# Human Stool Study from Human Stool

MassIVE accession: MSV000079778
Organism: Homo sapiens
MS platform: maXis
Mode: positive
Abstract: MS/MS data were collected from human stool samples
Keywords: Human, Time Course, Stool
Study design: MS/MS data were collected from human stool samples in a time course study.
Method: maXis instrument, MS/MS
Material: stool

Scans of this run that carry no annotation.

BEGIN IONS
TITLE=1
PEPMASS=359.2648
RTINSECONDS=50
341.074 28
323.064 46
243.077 13
186.072 13
168.063 16
144.065 30
139.056 20
138.054 100
129.102 19
126.053 15
END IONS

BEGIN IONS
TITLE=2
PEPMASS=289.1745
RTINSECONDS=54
289.170 100
274.105 24
273.121 41
246.116 20
218.099 28
214.089 18
189.122 31
186.091 21
163.086 21
101.059 20
END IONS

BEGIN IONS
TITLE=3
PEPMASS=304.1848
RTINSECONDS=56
213.066 5
159.114 18
153.073 6
152.070 87
145.097 9
135.062 5
134.059 100
124.074 12
110.059 8
100.074 9
END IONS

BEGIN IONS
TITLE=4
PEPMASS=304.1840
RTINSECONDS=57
233.152 6
187.144 8
159.114 13
153.072 8
152.070 100
145.094 7
135.063 7
134.060 100
124.075 7
110.060 6
END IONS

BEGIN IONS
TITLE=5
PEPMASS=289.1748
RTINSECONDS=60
289.174 100
274.107 36
273.127 24
218.106 23
214.086 19
189.122 29
148.041 18
136.076 15
101.062 23
100.076 23
END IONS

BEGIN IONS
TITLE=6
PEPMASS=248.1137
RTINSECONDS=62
248.113 100
230.100 87
218.105 23
217.094 39
216.086 26
215.080 75
214.070 31
202.073 97
201.102 25
158.058 52
END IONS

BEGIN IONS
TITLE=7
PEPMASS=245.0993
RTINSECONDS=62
230.100 100
228.067 84
217.092 62
215.078 68
202.073 49
182.061 55
158.059 58
151.080 49
149.051 56
108.045 49
END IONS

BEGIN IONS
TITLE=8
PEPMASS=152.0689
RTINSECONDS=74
136.077 8
136.037 89
134.061 7
110.062 15
109.055 8
108.043 100
107.070 7
106.068 9
93.033 7
92.066 7
END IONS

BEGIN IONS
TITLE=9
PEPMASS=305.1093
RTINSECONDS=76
153.072 14
152.069 100
145.096 7
135.062 8
134.058 96
124.075 14
120.078 6
110.060 7
108.044 6
100.074 5
END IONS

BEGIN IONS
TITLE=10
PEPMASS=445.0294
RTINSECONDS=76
428.013 27
427.025 35
384.036 44
383.030 100
250.070 28
236.089 44
205.986 34
196.059 38
178.047 70
134.059 56
END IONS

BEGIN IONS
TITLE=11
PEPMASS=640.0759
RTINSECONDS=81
446.024 43
445.026 100
444.017 30
428.018 17
427.016 55
425.019 11
401.033 29
384.029 18
383.026 88
134.058 13
END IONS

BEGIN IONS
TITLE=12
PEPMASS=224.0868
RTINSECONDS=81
188.068 31
173.046 24
161.105 42
160.075 24
153.043 35
136.034 28
135.028 100
132.079 23
126.053 32
122.094 30
END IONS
